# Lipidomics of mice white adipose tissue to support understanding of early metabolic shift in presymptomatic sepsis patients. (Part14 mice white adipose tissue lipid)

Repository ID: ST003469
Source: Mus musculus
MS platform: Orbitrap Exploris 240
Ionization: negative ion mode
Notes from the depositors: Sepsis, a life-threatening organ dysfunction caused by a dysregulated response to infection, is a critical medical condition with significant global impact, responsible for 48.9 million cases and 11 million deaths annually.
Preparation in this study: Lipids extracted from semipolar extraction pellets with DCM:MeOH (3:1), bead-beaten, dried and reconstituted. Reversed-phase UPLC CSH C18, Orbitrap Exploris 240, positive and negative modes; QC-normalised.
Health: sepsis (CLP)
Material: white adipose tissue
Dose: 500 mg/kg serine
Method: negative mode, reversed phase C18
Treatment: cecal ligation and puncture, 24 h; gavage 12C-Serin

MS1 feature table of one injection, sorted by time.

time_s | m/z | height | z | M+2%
894 | 1337.268 | 8.2e5 | - | -
894 | 1499.158 | 1.4e5 | - | -
896 | 684.606 | 3.6e5 | 1 | 36
896 | 1439.193 | 2.6e5 | 1 | -
896 | 1322.328 | 2.6e5 | 1 | 77
896 | 1396.349 | 2.3e5 | 1 | 76
896 | 711.626 | 2.3e5 | 1 | -
896 | 1099.273 | 1.6e5 | - | -
896 | 1395.347 | 1.6e5 | - | -
898 | 1452.263 | 1.7e5 | - | -
898 | 261.892 | 2.1e5 | - | -
899 | 207.837 | 2.2e5 | - | -
899 | 1301.245 | 2.0e5 | - | -
899 | 219.845 | 2.0e5 | - | -
899 | 1304.242 | 1.7e5 | - | -
899 | 1225.227 | 1.6e5 | 1 | -
900 | 1370.197 | 1.5e5 | 1 | -
901 | 205.840 | 2.0e5 | - | -
902 | 215.868 | 1.5e5 | - | -
904 | 743.139 | 5.7e5 | 1 | 53
905 | 313.078 | 9.5e5 | 1 | 13
905 | 224.027 | 6.3e5 | 1 | 7
905 | 297.047 | 6.0e5 | - | -
905 | 225.025 | 5.0e5 | - | -
905 | 240.059 | 1.8e5 | - | -
905 | 1025.252 | 1.5e5 | 1 | 91
905 | 1101.271 | 1.4e5 | 1 | 34
906 | 1277.301 | 2.0e5 | 1 | -
912 | 205.840 | 2.1e5 | - | -
912 | 207.837 | 2.0e5 | - | -
912 | 1421.949 | 1.9e5 | 1 | 42
912 | 215.868 | 1.5e5 | - | -
912 | 261.892 | 2.2e5 | - | -
912 | 221.842 | 1.4e5 | - | -
912 | 263.889 | 1.4e5 | - | -
913 | 219.845 | 2.2e5 | - | -
914 | 1447.965 | 9.2e5 | 1 | 44
914 | 1469.946 | 2.4e5 | 1 | 48
916 | 239.060 | 1.0e6 | - | -
916 | 313.078 | 6.5e5 | 1 | 12
916 | 224.027 | 4.9e5 | 1 | -
916 | 297.047 | 3.8e5 | - | -
916 | 225.025 | 3.7e5 | - | -
916 | 1027.161 | 1.5e5 | 1 | 37
916 | 1025.162 | 1.5e5 | - | -
922 | 261.892 | 1.9e5 | - | -
922 | 207.837 | 1.9e5 | - | -
922 | 219.845 | 1.9e5 | - | -
922 | 205.840 | 1.9e5 | - | -
926 | 224.027 | 2.8e5 | - | -
926 | 225.025 | 2.1e5 | - | -
926 | 297.047 | 2.0e5 | - | -
928 | 1449.980 | 3.3e5 | 1 | 41
933 | 502.138 | 1.6e5 | - | -
935 | 297.047 | 1.9e5 | 1 | -
935 | 224.027 | 1.8e5 | - | -
953 | 223.028 | 1.2e6 | - | -
970 | 210.950 | 1.4e5 | - | -
970 | 221.025 | 3.7e5 | 1 | -
970 | 219.845 | 3.6e5 | - | -
970 | 221.842 | 2.3e5 | - | -
971 | 206.973 | 1.2e6 | 1 | 2
971 | 207.837 | 5.3e5 | - | -
971 | 205.840 | 5.0e5 | - | -
971 | 261.892 | 3.3e5 | - | -
971 | 229.920 | 3.2e5 | - | -
971 | 226.966 | 2.9e5 | 1 | -
971 | 215.868 | 2.7e5 | - | -
971 | 239.949 | 2.7e5 | 1 | 32
971 | 221.889 | 2.0e5 | - | -
971 | 209.834 | 1.9e5 | - | -
971 | 219.892 | 1.8e5 | - | -
971 | 217.866 | 1.8e5 | - | -
972 | 491.359 | 1.7e5 | 1 | 10
979 | 502.138 | 2.1e5 | - | -
984 | 362.941 | 1.8e5 | - | -
986 | 221.025 | 3.3e5 | 1 | -
986 | 263.889 | 2.2e5 | - | -
986 | 231.918 | 1.9e5 | - | -
986 | 205.988 | 1.4e5 | - | -
987 | 294.953 | 1.7e5 | 1 | -
1068 | 504.135 | 1.4e5 | 1 | -
1155 | 492.109 | 1.7e5 | 1 | -
1204 | 557.834 | 1.6e5 | - | -
1234 | 374.906 | 2.1e5 | - | -
1234 | 231.932 | 2.0e5 | - | -
1237 | 265.951 | 2.0e5 | - | -
1240 | 557.833 | 1.6e5 | - | -
1242 | 333.938 | 2.4e5 | - | -
1247 | 401.925 | 1.7e5 | - | -
1249 | 557.834 | 2.3e5 | - | -
1251 | 469.913 | 1.4e5 | - | -
1255 | 367.906 | 2.1e5 | - | -
1257 | 306.919 | 3.5e5 | - | -
1258 | 238.932 | 3.0e5 | - | -
1259 | 442.894 | 2.1e5 | - | -
1259 | 507.876 | 2.9e5 | - | -
1259 | 510.881 | 2.3e5 | - | -
1259 | 714.843 | 2.1e5 | - | -
1259 | 646.856 | 1.9e5 | - | -
